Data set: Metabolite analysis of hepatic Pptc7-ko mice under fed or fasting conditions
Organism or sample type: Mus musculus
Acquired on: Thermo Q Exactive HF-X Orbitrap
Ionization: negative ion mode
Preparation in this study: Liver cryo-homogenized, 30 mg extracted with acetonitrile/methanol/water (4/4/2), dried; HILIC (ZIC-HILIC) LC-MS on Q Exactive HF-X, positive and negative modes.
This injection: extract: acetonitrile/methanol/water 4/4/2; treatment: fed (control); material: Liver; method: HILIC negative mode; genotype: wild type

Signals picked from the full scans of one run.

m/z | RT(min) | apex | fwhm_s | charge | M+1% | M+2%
187.1079 | 9.22 | 6.0e5 | 6 | - | - | -
176.0920 | 9.23 | 4.5e6 | 5 | 1 | 8 | -
367.1048 | 9.24 | 3.0e6 | 9 | 1 | 12 | -
114.0267 | 9.24 | 2.0e6 | 7 | - | - | -
98.0237 | 9.24 | 7.9e5 | 7 | - | - | -
326.1091 | 9.25 | 7.3e5 | 4 | - | - | -
366.1086 | 9.25 | 7.3e5 | 9 | - | - | -
149.0446 | 9.26 | 2.9e6 | 16 | 1 | 7 | -
120.0373 | 9.26 | 1.7e6 | 17 | - | - | -
165.0331 | 9.26 | 9.2e5 | 6 | - | - | -
72.0161 | 9.26 | 8.4e5 | 16 | - | - | -
240.0801 | 9.27 | 3.4e6 | 15 | 1 | 20 | -
152.9949 | 9.27 | 2.3e6 | 4 | - | - | -
90.0267 | 9.27 | 1.4e6 | 32 | - | - | -
85.0033 | 9.27 | 8.8e5 | 11 | - | - | -
99.0077 | 9.28 | 1.2e6 | 8 | - | - | -
225.0610 | 9.28 | 8.3e5 | 13 | - | - | -
141.0040 | 9.29 | 1.1e6 | 11 | - | - | -
144.0373 | 9.29 | 9.4e5 | 15 | - | - | -
308.0984 | 9.30 | 2.4e6 | 3 | 1 | 12 | -
108.9954 | 9.32 | 1.3e6 | 3 | - | - | -
83.0128 | 9.32 | 1.2e6 | 17 | - | - | -
219.9769 | 9.32 | 7.9e5 | 59 | - | - | -
248.0340 | 9.32 | 7.2e5 | 5 | 2 | 26 | -
359.1191 | 9.32 | 6.3e5 | 12 | - | - | -
180.0588 | 9.33 | 4.9e6 | 15 | 1 | 18 | -
131.0340 | 9.33 | 4.2e6 | 17 | - | - | -
87.0077 | 9.33 | 2.9e6 | 13 | - | - | -
125.0234 | 9.33 | 2.4e6 | 16 | - | - | -
95.0128 | 9.33 | 2.2e6 | 13 | - | - | -
218.0325 | 9.33 | 1.5e6 | 19 | - | - | -
129.0183 | 9.33 | 1.4e6 | 7 | - | - | -
222.1341 | 9.33 | 1.3e6 | 7 | 1 | 11 | -
359.0144 | 9.33 | 1.3e6 | 47 | - | - | -
222.0613 | 9.33 | 1.2e6 | 15 | 1 | 7 | -
97.0284 | 9.33 | 7.1e5 | 17 | - | - | -
217.0821 | 9.33 | 6.1e5 | 3 | - | - | -
73.0284 | 9.34 | 1.3e6 | 54 | - | - | -
114.9352 | 9.34 | 7.4e5 | 5 | - | - | -
114.9351 | 9.38 | 6.8e5 | 2 | - | - | -
360.1298 | 9.38 | 5.3e6 | 6 | 1 | 15 | 3
338.0559 | 9.38 | 7.5e5 | 5 | - | - | -
273.0072 | 9.38 | 7.2e5 | 8 | - | - | -
262.0694 | 9.39 | 1.4e6 | 5 | 1 | 13 | -
308.0984 | 9.39 | 1.3e6 | 5 | 1 | 15 | -
152.9949 | 9.39 | 1.1e6 | 4 | - | - | -
129.0377 | 9.39 | 6.8e5 | 7 | - | - | -
337.0440 | 9.40 | 1.3e6 | 4 | - | - | -
196.0279 | 9.40 | 6.3e5 | 4 | - | - | -
205.0646 | 9.41 | 6.8e5 | 3 | - | - | -
87.0077 | 9.43 | 1.8e6 | 3 | - | - | -
99.0077 | 9.43 | 1.3e6 | 6 | - | - | -
239.0956 | 9.44 | 1.0e6 | 31 | - | - | -
242.9964 | 9.44 | 8.1e5 | 5 | - | - | -
262.0133 | 9.44 | 6.8e5 | 3 | - | - | -
140.9070 | 9.46 | 1.6e6 | 10 | - | - | -
145.0608 | 9.46 | 7.3e5 | 6 | - | - | -
84.9501 | 9.47 | 1.6e6 | 20 | - | - | -
99.0077 | 9.47 | 1.5e6 | 2 | - | - | -
140.9862 | 9.47 | 7.6e5 | 4 | - | - | -
269.0752 | 9.47 | 6.2e5 | 5 | - | - | -
141.1234 | 9.48 | 1.4e6 | 9 | - | - | -
114.9352 | 9.49 | 1.4e6 | 7 | - | - | -
111.0077 | 9.50 | 1.2e6 | 7 | - | - | -
85.0033 | 9.50 | 7.8e5 | 38 | - | - | -
128.0706 | 9.50 | 7.5e5 | 6 | - | - | -
226.0119 | 9.50 | 6.3e5 | 17 | - | - | -
130.0863 | 9.51 | 9.3e5 | 7 | - | - | -
140.9843 | 9.51 | 6.5e5 | 3 | - | - | -
208.9852 | 9.52 | 3.7e6 | 26 | 1 | 8 | 33
145.0133 | 9.52 | 1.2e6 | 22 | - | - | -
99.0077 | 9.53 | 1.7e6 | 5 | - | - | -
114.9352 | 9.54 | 1.8e6 | 3 | - | - | -
105.0183 | 9.54 | 5.9e5 | 17 | - | - | -
120.0373 | 9.56 | 1.3e6 | 3 | - | - | -
116.9334 | 9.56 | 8.8e5 | 11 | - | - | -
273.0073 | 9.57 | 9.9e5 | 3 | - | - | -
140.9859 | 9.57 | 7.8e5 | 5 | - | - | -
119.9459 | 9.57 | 6.8e5 | 23 | - | - | -
216.0984 | 9.58 | 1.3e6 | 5 | 1 | 8 | -
140.9843 | 9.59 | 6.5e5 | 8 | - | - | -
173.0559 | 9.62 | 2.5e6 | 5 | - | - | -
116.0244 | 9.62 | 1.6e6 | 13 | - | - | -
254.9606 | 9.62 | 8.4e5 | 37 | - | - | -
242.9965 | 9.62 | 7.8e5 | 3 | - | - | -
686.1415 | 9.62 | 5.8e5 | 3 | 1 | 33 | -
130.0862 | 9.63 | 7.7e5 | 2 | - | - | -
116.9275 | 9.64 | 1.2e6 | 10 | - | - | -
292.9456 | 9.66 | 2.1e6 | 21 | - | - | -
430.0719 | 9.66 | 1.6e6 | 4 | 1 | 14 | 8
120.0373 | 9.66 | 1.3e6 | 24 | - | - | -
136.9902 | 9.66 | 9.7e5 | 96 | - | - | -
148.9692 | 9.68 | 6.3e5 | 20 | - | - | -
196.0721 | 9.69 | 3.3e6 | 6 | - | - | -
370.8684 | 9.69 | 1.7e6 | 18 | - | - | -
391.9080 | 9.69 | 1.3e6 | 18 | - | - | -
167.9309 | 9.69 | 1.0e6 | 18 | - | - | -
302.0879 | 9.69 | 7.4e5 | 5 | - | - | -
348.0867 | 9.70 | 2.5e6 | 5 | 1 | 15 | -
84.9501 | 9.70 | 1.6e6 | 8 | - | - | -
495.1189 | 9.70 | 1.3e6 | 4 | 1 | 21 | -
370.0686 | 9.70 | 7.6e5 | 3 | - | - | -
376.1180 | 9.72 | 7.3e5 | 4 | 1 | 12 | -
99.0077 | 9.74 | 1.9e6 | 11 | - | - | -
112.9869 | 9.74 | 1.5e6 | 20 | 1 | 6 | -
187.0969 | 9.74 | 5.9e5 | 8 | - | - | -
220.0069 | 9.76 | 8.1e5 | 6 | - | - | -
102.0186 | 9.76 | 7.9e5 | 68 | - | - | -
552.6882 | 9.76 | 6.1e5 | 3 | 2 | 50 | -
116.9275 | 9.77 | 2.5e6 | 11 | - | - | -
290.9448 | 9.77 | 2.3e6 | 8 | 1 | 13 | -
129.0183 | 9.77 | 2.2e6 | 27 | - | - | -
253.0310 | 9.77 | 1.4e6 | 25 | - | - | -
196.0584 | 9.77 | 1.4e6 | 5 | - | - | -
140.9073 | 9.77 | 1.0e6 | 3 | - | - | -
141.1231 | 9.77 | 7.2e5 | 9 | - | - | -
173.0083 | 9.78 | 4.3e6 | 26 | 1 | 8 | -
151.0173 | 9.78 | 3.2e6 | 4 | - | - | -
114.9352 | 9.78 | 2.9e6 | 29 | - | - | -
99.0077 | 9.78 | 2.1e6 | 3 | - | - | -
112.9870 | 9.78 | 1.6e6 | 4 | - | - | -
349.1499 | 9.78 | 6.3e5 | 4 | - | - | -
514.6724 | 9.79 | 3.6e6 | 4 | 2 | 49 | -
207.0504 | 9.79 | 2.9e6 | 5 | 1 | 7 | -
88.0393 | 9.79 | 1.9e6 | 6 | - | - | -
111.0077 | 9.79 | 1.6e6 | 18 | - | - | -
116.9334 | 9.79 | 1.3e6 | 23 | - | - | -
537.6648 | 9.79 | 6.4e5 | 3 | 2 | 53 | -
525.6645 | 9.80 | 1.8e6 | 3 | 2 | 48 | -
223.7978 | 9.80 | 7.1e5 | 12 | - | - | -
513.6647 | 9.81 | 2.4e6 | 4 | 2 | 56 | -
116.0243 | 9.81 | 1.6e6 | 8 | - | - | -
501.6651 | 9.82 | 3.0e6 | 4 | 2 | 45 | -
524.6567 | 9.82 | 8.5e5 | 4 | 2 | 47 | -
174.0162 | 9.82 | 8.5e5 | 7 | - | - | -
512.6563 | 9.82 | 8.3e5 | 3 | 2 | 46 | -
221.7998 | 9.82 | 6.0e5 | 12 | - | - | -
102.0550 | 9.83 | 4.5e6 | 6 | 1 | 4 | -
351.0566 | 9.83 | 3.8e6 | 5 | - | - | -
500.6573 | 9.83 | 2.6e6 | 3 | 2 | 46 | -
260.0021 | 9.83 | 1.3e6 | 7 | 1 | 18 | -
214.8321 | 9.83 | 1.0e6 | 12 | - | - | -
212.8341 | 9.83 | 9.8e5 | 12 | - | - | -
258.9854 | 9.83 | 6.1e5 | 6 | - | - | -
131.0452 | 9.83 | 6.9e5 | 6 | - | - | -
487.6493 | 9.85 | 8.0e5 | 3 | 2 | 36 | -
174.4565 | 9.86 | 8.8e5 | 5 | - | - | -
175.5942 | 9.86 | 8.8e5 | 5 | - | - | -
175.1720 | 9.87 | 4.6e6 | 5 | 1 | 7 | -
253.0018 | 9.87 | 2.6e6 | 6 | - | - | -
113.0234 | 9.87 | 2.3e6 | 10 | - | - | -
175.1769 | 9.87 | 2.3e6 | 7 | - | - | -
492.6415 | 9.87 | 1.5e6 | 3 | 2 | 30 | -
257.0276 | 9.87 | 9.9e5 | 6 | - | - | -
234.9910 | 9.87 | 8.0e5 | 5 | - | - | -
274.9497 | 9.87 | 7.8e5 | 7 | - | - | -
116.0060 | 9.87 | 7.6e5 | 6 | - | - | -
175.7133 | 9.87 | 6.8e5 | 2 | 2 | 30 | -
330.9792 | 9.87 | 6.5e5 | 7 | - | - | -
352.0597 | 9.87 | 5.9e5 | 2 | - | - | -
175.5906 | 9.88 | 8.2e5 | 4 | - | - | -
174.4602 | 9.88 | 8.1e5 | 4 | - | - | -
124.0063 | 9.89 | 8.8e5 | 3 | - | - | -
485.6334 | 9.91 | 1.7e6 | 3 | 2 | 40 | -
259.1296 | 9.91 | 1.6e6 | 5 | 1 | 15 | -
371.0826 | 9.91 | 1.4e6 | 6 | 1 | 15 | -
305.0446 | 9.91 | 8.1e5 | 8 | - | - | -
232.9786 | 9.92 | 4.5e6 | 48 | - | - | -
310.9018 | 9.92 | 3.3e6 | 9 | - | - | -
293.8906 | 9.92 | 6.2e5 | 9 | - | - | -
311.9013 | 9.92 | 6.1e5 | 9 | - | - | -
154.9465 | 9.93 | 5.0e6 | 42 | - | - | -
292.8912 | 9.93 | 2.9e6 | 9 | - | - | -
370.8683 | 9.93 | 1.8e6 | 9 | 1 | 25 | 22
233.9237 | 9.93 | 1.5e6 | 13 | - | - | -
195.2244 | 9.93 | 7.7e5 | 8 | - | - | -
256.0493 | 9.93 | 6.0e5 | 5 | - | - | -
435.0658 | 9.94 | 7.7e5 | 4 | 1 | 15 | -
167.9309 | 9.94 | 7.2e5 | 9 | - | - | -
132.8668 | 9.95 | 1.7e6 | 16 | - | - | -
116.0243 | 9.95 | 1.5e6 | 4 | - | - | -
274.1293 | 9.95 | 6.8e5 | 4 | - | - | -
327.0459 | 9.95 | 6.4e5 | 5 | - | - | -
134.8641 | 9.95 | 1.1e6 | 17 | - | - | -
84.9501 | 9.96 | 2.8e6 | 11 | - | - | -
230.9963 | 9.96 | 2.1e6 | 5 | 1 | 10 | -
246.9914 | 9.96 | 1.9e6 | 3 | - | - | -
191.0190 | 9.96 | 1.5e6 | 11 | 1 | 10 | -
177.0396 | 9.96 | 1.3e6 | 8 | - | - | -
117.9276 | 9.96 | 1.0e6 | 8 | - | - | -
413.0909 | 9.96 | 9.6e5 | 5 | 1 | 18 | -
277.0538 | 9.96 | 7.3e5 | 7 | - | - | -
134.8936 | 9.97 | 5.4e6 | 5 | - | - | -
784.1499 | 9.97 | 4.9e6 | 4 | 1 | 32 | 9
158.9382 | 9.97 | 3.0e6 | 10 | - | - | -
136.8906 | 9.97 | 1.6e6 | 5 | - | - | -
161.9127 | 9.97 | 1.2e6 | 5 | - | - | -
195.9050 | 9.97 | 1.1e6 | 7 | 1 | 12 | -
806.1315 | 9.97 | 9.1e5 | 4 | 1 | 25 | -
135.8938 | 9.97 | 7.1e5 | 4 | - | - | -
